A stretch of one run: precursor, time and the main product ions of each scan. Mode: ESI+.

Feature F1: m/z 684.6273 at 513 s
[667.5372, 100]
[668.5411, 80]
[366.1334, 66]
[339.1094, 57]
[367.1339, 45]
[177.1105, 39]
[669.5466, 39]
[368.1415, 33]
[365.1383, 30]
[297.3117, 29]
[133.0841, 29]
[337.1015, 25]
[149.1297, 24]
[623.5083, 23]
[272.2024, 22]
[342.3426, 22]
[664.4818, 21]
[681.5605, 21]

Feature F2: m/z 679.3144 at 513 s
[365.1368, 100]
[337.1043, 38]
[366.1396, 21]
[338.1084, 12]
[677.5099, 3]
[639.4456, 3]
[367.1379, 3]
[364.9610, 2]
[366.2079, 2]
[667.5425, 2]
[217.1598, 2]

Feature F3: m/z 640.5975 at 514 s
[623.5070, 100]
[133.0876, 49]
[624.5130, 42]
[625.5172, 37]
[385.3669, 36]
[233.1785, 34]
[265.1632, 32]
[366.1318, 28]
[277.1912, 27]
[325.2021, 27]
[353.2330, 27]
[579.4961, 23]
[209.0625, 22]
[169.2036, 21]
[269.1799, 21]
[338.1091, 21]
[128.9578, 21]
[191.1407, 21]

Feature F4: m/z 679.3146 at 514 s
[365.1361, 100]
[337.1055, 51]
[366.1388, 28]
[338.1068, 14]
[367.1412, 5]
[339.1104, 4]
[283.2584, 3]
[676.6135, 2]
[159.1198, 2]
[182.9055, 2]
[197.1575, 2]
[195.0888, 2]
[278.1586, 2]

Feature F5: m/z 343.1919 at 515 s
[163.0758, 100]
[105.0340, 48]
[164.0803, 16]
[340.3638, 8]
[106.0806, 6]
[165.9863, 5]
[308.2049, 5]
[102.9001, 5]
[341.1895, 5]
[341.3879, 5]
[106.0387, 4]
[313.0616, 4]
[341.2573, 3]

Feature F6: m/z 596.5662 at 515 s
[579.4836, 100]
[580.4833, 40]
[327.1997, 24]
[177.1114, 15]
[581.5000, 12]
[341.3356, 11]
[385.3688, 10]
[133.0861, 9]
[535.4623, 8]
[117.0886, 8]
[265.1612, 7]
[437.3409, 7]
[221.1309, 6]
[424.3705, 6]
[344.7724, 6]
[492.4401, 6]
[254.2258, 6]
[391.8557, 6]

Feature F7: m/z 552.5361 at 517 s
[535.4564, 100]
[283.1722, 42]
[536.4620, 22]
[385.3682, 21]
[133.0869, 20]
[341.3464, 19]
[177.1135, 17]
[537.4714, 13]
[297.3120, 12]
[115.1093, 11]
[214.1558, 9]
[406.3369, 9]
[175.0939, 8]
[243.1744, 8]
[536.4012, 8]
[175.1333, 8]
[178.1111, 8]
[253.2886, 8]

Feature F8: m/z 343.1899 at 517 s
[163.0749, 100]
[105.0332, 81]
[164.0771, 21]
[107.9710, 9]
[221.1039, 9]
[247.1622, 8]
[155.1005, 7]
[191.1135, 7]
[324.2197, 7]
[311.2126, 7]
[343.1854, 6]
[341.2670, 5]

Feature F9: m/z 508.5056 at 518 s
[491.4321, 100]
[492.4303, 56]
[239.1491, 43]
[177.1118, 14]
[385.3697, 13]
[493.4419, 13]
[133.0847, 12]
[253.3021, 11]
[233.1509, 10]
[184.2310, 9]
[241.1787, 8]
[156.1843, 8]
[167.1823, 8]
[342.3588, 8]
[337.1162, 8]
[489.4360, 8]
[492.1051, 8]
[221.1342, 7]

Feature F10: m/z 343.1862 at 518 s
[163.0747, 100]
[105.0342, 55]
[164.0789, 19]
[248.0349, 8]
[106.0342, 7]
[162.8635, 6]
[341.3957, 6]
[235.0095, 6]
[341.2642, 6]

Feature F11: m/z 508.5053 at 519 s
[491.4312, 100]
[492.4283, 58]
[239.1505, 47]
[133.0852, 43]
[385.3649, 21]
[177.1100, 14]
[493.4366, 13]
[117.0928, 10]
[339.2570, 10]
[338.0919, 9]
[116.0667, 9]
[271.8086, 9]
[337.1038, 9]
[461.3655, 9]
[95.0880, 8]
[224.1948, 8]
[253.2945, 8]
[283.1681, 8]

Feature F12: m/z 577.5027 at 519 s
[568.9315, 100]
[569.4377, 70]
[569.9359, 47]
[327.7583, 36]
[173.1522, 28]
[571.4111, 23]
[233.1774, 19]
[269.7140, 19]
[231.1944, 18]
[117.0913, 17]
[175.1327, 17]
[244.1693, 17]
[261.1098, 16]
[347.2760, 15]
[337.1031, 13]
[243.1697, 12]
[250.9049, 12]
[299.2397, 12]

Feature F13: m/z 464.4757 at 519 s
[447.4035, 100]
[448.4058, 27]
[195.1207, 21]
[449.4095, 16]
[133.0851, 12]
[239.1695, 5]
[405.3470, 4]
[97.1013, 4]
[247.0712, 4]
[435.9240, 4]
[155.1770, 4]
[196.1259, 4]
[341.3384, 4]
[230.1700, 4]
[253.2882, 4]
[337.0998, 4]
[146.1078, 4]
[151.0930, 3]

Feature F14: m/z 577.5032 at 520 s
[568.9379, 100]
[569.4387, 48]
[569.9377, 44]
[571.4111, 41]
[173.1550, 36]
[337.1034, 19]
[117.0910, 19]
[298.7400, 19]
[261.1112, 18]
[571.9118, 16]
[231.1956, 14]
[365.1367, 14]
[272.1923, 13]
[570.4393, 13]
[269.7161, 13]
[243.1712, 11]
[427.3009, 11]
[366.1447, 10]

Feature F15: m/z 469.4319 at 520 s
[152.0845, 100]
[151.1517, 80]
[453.2367, 80]
[467.3755, 80]
[132.9897, 73]
[161.1250, 73]
[336.7825, 73]
[302.2136, 70]
[385.9823, 70]
[267.2752, 67]
[314.3188, 67]
[405.3872, 67]
[165.1294, 63]
[203.1798, 63]
[298.9218, 63]
[327.9207, 63]
[437.3617, 63]
[366.1415, 60]

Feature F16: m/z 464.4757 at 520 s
[447.4035, 100]
[448.4044, 30]
[195.1203, 27]
[177.1147, 16]
[133.0867, 10]
[439.8558, 7]
[147.1141, 7]
[155.1053, 7]
[161.1326, 7]
[268.8051, 7]
[336.1735, 7]
[139.1490, 6]
[107.0885, 6]
[117.0714, 6]
[337.1157, 6]
[341.3477, 6]
[462.3014, 6]
[190.8578, 6]

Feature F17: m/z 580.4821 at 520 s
[577.4459, 100]
[577.9508, 96]
[578.4507, 63]
[569.4379, 41]
[568.9308, 40]
[173.1521, 34]
[231.1967, 25]
[571.9125, 24]
[572.4146, 22]
[571.4109, 21]
[233.1766, 20]
[569.9393, 19]
[578.9600, 18]
[570.4478, 14]
[272.1942, 14]
[115.1097, 14]
[241.1958, 13]
[369.2559, 11]

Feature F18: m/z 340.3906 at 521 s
[338.1086, 100]
[105.0341, 37]
[163.0748, 32]
[135.0473, 6]
[295.2108, 6]
[338.3467, 6]
[181.1621, 5]
[210.8776, 5]
[271.8911, 5]
[338.4009, 5]
[131.0867, 4]

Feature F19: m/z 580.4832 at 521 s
[577.9485, 100]
[577.4464, 90]
[569.4349, 60]
[578.4500, 46]
[568.9361, 44]
[571.9132, 33]
[571.4086, 30]
[569.9351, 29]
[115.1123, 26]
[173.1540, 24]
[231.1957, 23]
[578.9507, 16]
[117.0915, 14]
[570.4394, 14]
[572.4204, 14]
[328.2677, 11]
[298.7407, 10]
[301.2166, 10]

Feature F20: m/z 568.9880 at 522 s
[173.1536, 100]
[115.1115, 47]
[298.7455, 40]
[269.7196, 35]
[270.2219, 28]
[233.1739, 26]
[243.1742, 23]
[272.1969, 20]
[327.7630, 18]
[289.2377, 17]
[299.2406, 17]
[214.1560, 17]
[538.4333, 16]
[226.9531, 15]
[174.1599, 15]
[231.1952, 15]
[349.2687, 15]
[241.1989, 14]

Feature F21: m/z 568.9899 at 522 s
[173.1543, 100]
[231.1968, 46]
[117.0912, 36]
[243.1739, 34]
[298.7417, 30]
[115.1122, 28]
[327.7648, 28]
[269.7174, 27]
[175.1327, 26]
[301.2165, 26]
[299.2457, 24]
[272.1997, 23]
[214.1517, 20]
[385.7928, 20]
[289.2382, 20]
[405.3234, 16]
[291.2141, 14]
[232.1913, 14]

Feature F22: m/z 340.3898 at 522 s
[163.0759, 100]
[338.1089, 72]
[105.0322, 36]
[164.0836, 8]
[291.2002, 7]
[123.1170, 7]
[338.3385, 6]

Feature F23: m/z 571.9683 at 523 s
[173.1535, 100]
[568.9317, 98]
[569.4324, 77]
[115.1109, 64]
[569.9383, 54]
[270.2236, 54]
[231.1953, 52]
[117.0920, 50]
[243.1783, 38]
[214.1563, 36]
[298.7350, 36]
[405.3173, 33]
[269.7175, 30]
[289.2379, 28]
[327.7605, 26]
[232.1977, 25]
[233.1768, 23]
[349.2608, 22]

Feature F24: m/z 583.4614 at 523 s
[580.4266, 100]
[579.9235, 86]
[580.9287, 82]
[581.4316, 30]
[571.9088, 24]
[572.4158, 15]
[571.4014, 14]
[185.1331, 13]
[572.9137, 12]
[214.1590, 11]
[231.1931, 11]
[272.6980, 10]
[173.1535, 10]
[581.9387, 9]
[115.1109, 7]
[233.1730, 7]
[289.2370, 6]
[174.1598, 6]

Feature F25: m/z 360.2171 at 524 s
[163.0756, 100]
[105.0332, 27]
[164.0773, 12]
[106.0365, 4]

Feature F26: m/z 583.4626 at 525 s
[580.4249, 100]
[579.9249, 69]
[580.9275, 45]
[581.4236, 40]
[571.9099, 31]
[581.9293, 19]
[571.4119, 18]
[243.1706, 15]
[214.1531, 14]
[572.4152, 13]
[272.1941, 11]
[115.1122, 10]
[117.0885, 9]
[581.9034, 8]
[173.1490, 8]
[295.2310, 8]
[231.1947, 8]
[581.1132, 8]

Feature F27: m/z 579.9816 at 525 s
[577.4469, 100]
[577.9479, 79]
[568.9344, 39]
[578.4506, 34]
[569.4371, 33]
[173.1527, 21]
[569.9369, 16]
[571.4109, 16]
[231.1943, 14]
[115.1116, 12]
[571.9126, 12]
[560.5017, 11]
[117.0902, 9]
[214.1526, 7]
[233.1767, 7]
[298.7413, 7]
[289.2345, 7]
[330.2466, 6]

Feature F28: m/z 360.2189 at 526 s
[163.0758, 100]
[105.0332, 32]
[164.0782, 22]
[165.0804, 3]
[106.0371, 2]
[141.0670, 2]
[107.0433, 2]

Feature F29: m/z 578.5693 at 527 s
[173.1538, 100]
[243.1749, 46]
[560.5014, 42]
[115.1124, 40]
[289.2323, 35]
[396.3510, 30]
[561.5041, 30]
[233.1754, 29]
[260.2364, 26]
[231.1952, 24]
[117.0900, 23]
[232.1989, 22]
[214.1543, 20]
[269.7196, 20]
[185.1361, 20]
[298.7386, 19]
[290.2327, 19]
[175.1341, 18]

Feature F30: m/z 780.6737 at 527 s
[365.1357, 100]
[117.0945, 20]
[366.1404, 19]
[250.2001, 16]
[115.1126, 15]
[173.1552, 14]
[337.1091, 13]
[772.0917, 11]
[156.1172, 9]
[157.1249, 9]
[241.2002, 9]
[405.3152, 9]
[340.9108, 9]
[568.9659, 9]
[777.6572, 9]
[251.1865, 9]
[777.5753, 9]
[122.1021, 8]

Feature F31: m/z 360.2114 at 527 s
[163.0754, 100]
[105.0332, 39]
[164.0795, 19]

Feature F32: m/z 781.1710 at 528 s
[365.1360, 100]
[173.1548, 20]
[366.1441, 17]
[233.1739, 10]
[337.0986, 9]
[779.0717, 9]
[778.6414, 8]
[203.1713, 7]
[467.3853, 6]
[255.1777, 6]
[117.0927, 6]
[256.2332, 5]
[538.4471, 5]
[677.4031, 5]
[175.1305, 5]
[292.2292, 5]
[367.1362, 5]
[414.4157, 5]

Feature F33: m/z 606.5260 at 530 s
[365.1373, 100]
[598.4555, 90]
[597.9554, 54]
[337.1064, 42]
[173.1526, 32]
[115.1092, 30]
[298.7362, 28]
[347.2094, 26]
[231.1864, 25]
[261.1093, 23]
[366.1377, 23]
[604.5564, 23]
[598.9699, 21]
[250.2000, 19]
[290.2443, 19]
[241.2125, 17]
[353.1323, 17]
[301.2431, 16]

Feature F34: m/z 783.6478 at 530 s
[365.1352, 100]
[780.5903, 75]
[781.0936, 61]
[781.5963, 39]
[366.1388, 30]
[173.1526, 22]
[782.0909, 19]
[233.1742, 13]
[117.0905, 8]
[367.1392, 8]
[447.2855, 8]
[115.1092, 7]
[338.1074, 7]
[772.0702, 7]
[337.1046, 6]
[269.7178, 6]
[774.0850, 6]
[398.2732, 5]

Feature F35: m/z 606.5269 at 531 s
[597.9523, 100]
[173.1531, 55]
[598.4557, 45]
[600.4304, 38]
[600.9341, 34]
[366.1332, 33]
[598.9559, 27]
[365.1367, 26]
[298.7374, 25]
[231.1932, 22]
[423.3472, 20]
[115.1118, 18]
[347.2769, 18]
[233.1753, 18]
[265.1018, 18]
[445.3333, 17]
[600.5156, 16]
[117.0916, 14]

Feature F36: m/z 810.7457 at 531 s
[145.1223, 100]
[289.2381, 58]
[433.3551, 31]
[217.1790, 30]
[793.6467, 22]
[361.2916, 20]
[794.6552, 17]
[291.2410, 15]
[465.3629, 14]
[146.1248, 13]
[577.4757, 11]
[434.3560, 10]
[337.1024, 10]
[649.5557, 10]
[175.9550, 9]
[124.1250, 9]
[251.1286, 8]
[144.9039, 8]

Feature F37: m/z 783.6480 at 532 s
[365.1371, 100]
[780.5915, 80]
[781.0963, 62]
[781.5944, 31]
[366.1407, 30]
[782.0978, 14]
[173.1534, 9]
[471.3421, 9]
[231.1932, 8]
[772.5685, 7]
[772.0929, 6]
[371.2341, 6]
[117.0941, 6]
[337.1077, 6]
[115.0814, 4]
[191.1463, 4]
[781.0006, 4]
[118.0936, 4]

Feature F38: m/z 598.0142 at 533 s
[173.1536, 100]
[298.7381, 74]
[269.7168, 60]
[231.1966, 50]
[115.1122, 44]
[117.0887, 30]
[594.4874, 28]
[272.6980, 26]
[243.1786, 25]
[233.1732, 25]
[327.7578, 23]
[281.1332, 22]
[272.2035, 22]
[141.1122, 21]
[174.1568, 20]
[406.3258, 20]
[317.1754, 20]
[405.3231, 20]

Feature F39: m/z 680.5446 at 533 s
[365.1356, 100]
[337.1061, 50]
[663.4547, 43]
[366.1391, 25]
[664.4550, 25]
[439.2050, 22]
[383.1403, 18]
[495.2625, 14]
[327.0765, 13]
[338.1078, 12]
[440.2054, 7]
[607.3875, 6]
[384.1455, 5]
[665.4506, 5]
[251.0457, 4]
[329.0856, 4]
[367.1422, 4]
[328.0813, 4]

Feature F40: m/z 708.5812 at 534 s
[365.1363, 100]
[366.1406, 30]
[383.1409, 16]
[663.4521, 13]
[439.2064, 9]
[664.4598, 9]
[495.2707, 6]
[367.1426, 5]
[384.1432, 4]
[385.1468, 4]
[440.2108, 3]
[327.0765, 3]
[147.1165, 3]
[251.0465, 3]
[496.2652, 2]
[706.6072, 2]
[607.3947, 2]
[243.0998, 2]

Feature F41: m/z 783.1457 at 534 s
[780.5939, 100]
[365.1347, 92]
[781.0933, 56]
[781.5977, 32]
[366.1399, 14]
[173.1546, 12]
[231.1982, 10]
[117.0941, 8]
[233.1753, 7]
[175.1370, 6]
[619.4592, 6]
[115.1100, 5]
[367.1360, 5]
[289.2397, 5]
[772.5774, 5]
[157.1199, 5]
[779.4767, 5]
[206.1378, 4]

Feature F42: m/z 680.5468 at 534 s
[365.1362, 100]
[663.4537, 58]
[337.1055, 46]
[366.1381, 29]
[664.4553, 26]
[439.2045, 19]
[383.1393, 18]
[327.0773, 11]
[440.2127, 10]
[338.1074, 10]
[495.2665, 6]
[665.4578, 6]
[607.3896, 5]
[367.1450, 4]
[680.5543, 4]
[384.1426, 4]
[608.3959, 4]
[666.4594, 4]

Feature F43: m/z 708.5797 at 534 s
[365.1358, 100]
[366.1393, 23]
[383.1394, 11]
[663.4545, 11]
[439.2060, 10]
[664.4515, 9]
[495.2636, 7]
[327.0778, 6]
[367.1378, 4]
[384.1383, 4]
[440.2043, 4]
[328.0872, 2]
[496.2678, 2]

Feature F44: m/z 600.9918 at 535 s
[598.4536, 100]
[173.1524, 78]
[597.9526, 72]
[365.1328, 60]
[231.1937, 43]
[117.0912, 37]
[598.9567, 37]
[174.1588, 29]
[269.7233, 24]
[301.7216, 24]
[289.2398, 21]
[405.3181, 19]
[175.1307, 18]
[233.1722, 18]
[243.1786, 18]
[356.7897, 18]
[345.1945, 17]
[317.1729, 16]

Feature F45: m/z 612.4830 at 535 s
[609.4473, 100]
[608.9448, 56]
[609.9493, 54]
[610.4509, 19]
[173.1526, 10]
[243.1746, 10]
[115.1117, 6]
[610.9507, 6]
[600.9368, 5]
[214.1554, 5]
[600.4316, 5]
[273.1909, 4]
[485.3389, 4]
[601.4323, 4]
[272.1937, 4]
[301.2199, 4]
[430.2818, 4]
[301.7182, 3]

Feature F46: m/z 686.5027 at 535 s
[133.1089, 100]
[164.1116, 84]
[270.2772, 81]
[175.1279, 77]
[416.4093, 77]
[512.9125, 77]
[279.1212, 74]
[321.1657, 74]
[216.1620, 71]
[299.0627, 71]
[322.2604, 71]
[498.2677, 71]
[676.9995, 71]
[117.0520, 68]
[121.0980, 68]
[255.0601, 68]
[291.2207, 68]
[349.1571, 68]

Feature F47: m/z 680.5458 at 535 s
[365.1363, 100]
[663.4542, 75]
[337.1048, 54]
[664.4572, 32]
[383.1410, 25]
[366.1400, 23]
[439.2036, 23]
[327.0769, 13]
[338.1049, 8]
[440.2079, 8]
[607.3914, 8]
[384.1413, 8]
[251.0449, 8]
[665.4593, 7]
[495.2640, 6]
[367.1384, 6]
[328.0818, 5]
[307.1124, 4]

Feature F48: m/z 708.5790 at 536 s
[365.1362, 100]
[366.1384, 28]
[663.4560, 27]
[664.4525, 15]
[383.1393, 15]
[439.2039, 13]
[495.2675, 8]
[327.0790, 7]
[665.4581, 6]
[328.0843, 6]
[367.1450, 5]
[440.2063, 5]
[607.3920, 4]
[307.1010, 3]
[384.1416, 3]
[608.3992, 3]
[251.0506, 3]
[441.1911, 2]

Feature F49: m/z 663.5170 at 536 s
[327.0763, 100]
[383.1410, 76]
[439.2033, 63]
[607.3901, 54]
[384.1453, 41]
[328.0843, 34]
[365.1339, 33]
[551.3259, 30]
[608.3931, 28]
[251.0465, 19]
[301.2155, 18]
[147.1173, 18]
[440.2093, 16]
[495.2696, 15]
[439.0764, 14]
[661.4549, 14]
[105.0695, 13]
[337.1037, 13]

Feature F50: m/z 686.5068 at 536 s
[441.2156, 100]
[215.1602, 84]
[157.1224, 82]
[665.4572, 70]
[319.7599, 66]
[636.5283, 66]
[555.7411, 61]
[495.4049, 57]
[208.1437, 55]
[461.7928, 55]
[684.9891, 55]
[348.3032, 52]
[603.5011, 52]
[666.4649, 52]
[414.7598, 50]
[553.3300, 50]
[642.5568, 50]
[126.1042, 48]

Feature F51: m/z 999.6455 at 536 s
[337.1046, 100]
[338.1054, 20]
[685.4406, 16]
[686.4417, 7]
[337.2168, 5]
[336.1115, 4]
[339.1051, 4]
[611.4738, 4]
[659.8879, 4]
[688.5063, 4]
[279.1179, 3]
[284.2566, 3]
[340.1073, 3]
[651.4066, 3]
[657.3622, 3]
[338.1924, 3]
[123.1170, 3]
[439.2264, 3]

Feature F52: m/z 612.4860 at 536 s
[609.4494, 100]
[608.9463, 89]
[609.9484, 54]
[610.4515, 19]
[173.1525, 11]
[600.4248, 10]
[214.1556, 9]
[601.4393, 9]
[600.9381, 8]
[117.0897, 7]
[610.9487, 7]
[272.1927, 6]
[243.1760, 6]
[231.1945, 5]
[387.2733, 5]
[185.1323, 5]
[330.7413, 5]
[371.2396, 4]

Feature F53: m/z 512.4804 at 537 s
[211.1330, 100]
[193.1214, 29]
[175.1098, 14]
[212.1378, 11]
[133.0980, 10]
[101.0595, 8]
[113.0596, 8]
[194.1283, 8]
[221.1390, 8]
[129.0549, 7]
[465.3842, 7]
[107.0905, 6]
[235.7993, 6]
[510.4336, 6]
[138.1002, 6]
[291.8927, 6]
[99.0467, 5]
[105.0694, 5]

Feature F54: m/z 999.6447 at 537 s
[337.1045, 100]
[338.1112, 20]
[685.4301, 19]
[339.1144, 8]
[686.4405, 5]
[227.0287, 4]
[687.4455, 4]
[116.1138, 4]
[514.8414, 4]
[441.2118, 4]
[496.2784, 4]
[269.0756, 3]
[233.0748, 3]
[966.4422, 3]
[184.8925, 3]
[315.1935, 3]
[335.1862, 3]
[443.2354, 3]

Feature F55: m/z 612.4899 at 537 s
[609.4486, 100]
[609.9479, 94]
[608.9467, 86]
[610.4479, 30]
[600.4344, 14]
[600.9355, 13]
[243.1781, 12]
[610.9504, 10]
[601.4313, 8]
[231.1942, 7]
[369.2609, 6]
[487.3249, 5]
[115.1130, 5]
[173.1522, 5]
[337.1093, 5]
[445.3237, 5]
[485.3449, 5]
[601.9312, 5]

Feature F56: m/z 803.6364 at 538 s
[141.1135, 100]
[495.2658, 25]
[733.5081, 25]
[801.5977, 21]
[142.1175, 21]
[112.0852, 19]
[439.2031, 12]
[496.2761, 12]
[803.6372, 11]
[440.1976, 10]
[295.7164, 10]
[311.2947, 10]
[334.8659, 9]
[775.6400, 9]
[262.7150, 8]
[633.2518, 8]
[173.0921, 8]
[335.2262, 8]

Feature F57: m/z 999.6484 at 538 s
[337.1039, 100]
[338.1060, 34]
[685.4294, 30]
[686.4411, 23]
[339.1071, 7]
[665.4570, 6]
[588.2426, 6]
[103.0374, 5]
[223.0650, 4]
[271.2029, 4]
[133.0997, 4]
[501.8599, 4]
[149.0641, 4]
[191.1709, 4]
[498.1788, 4]
[578.3464, 4]
[596.9009, 4]
[828.3161, 4]

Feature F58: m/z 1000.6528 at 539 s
[337.1050, 100]
[338.1075, 29]
[685.4349, 15]
[686.4427, 6]
[339.1038, 6]
[687.4560, 6]
[439.2054, 4]
[278.8455, 4]
[263.1696, 4]
[297.0821, 4]
[367.2855, 4]
[377.9699, 4]
[339.1875, 4]
[345.1600, 4]
[422.2188, 4]
[317.1770, 3]

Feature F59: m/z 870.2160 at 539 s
[868.1579, 100]
[867.6525, 88]
[868.6552, 49]
[173.1518, 23]
[115.1139, 14]
[117.0929, 14]
[365.1362, 14]
[702.4001, 12]
[867.5590, 11]
[231.1880, 10]
[243.1741, 8]
[545.3707, 8]
[233.1746, 8]
[786.5420, 8]
[863.2109, 8]
[868.3215, 8]
[868.5890, 8]
[158.1258, 8]

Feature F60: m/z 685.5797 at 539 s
[665.4594, 100]
[496.2700, 90]
[608.4002, 61]
[497.2679, 57]
[664.4540, 57]
[365.1411, 54]
[553.3328, 50]
[682.8333, 49]
[367.1407, 48]
[552.3314, 48]
[495.2636, 41]
[498.2649, 41]
[666.4606, 41]
[683.5214, 41]
[371.2397, 40]
[683.1734, 40]
[355.1751, 38]
[682.5725, 35]

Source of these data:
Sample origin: Homo sapiens
Acquired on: maXis
Material: skin swab
Data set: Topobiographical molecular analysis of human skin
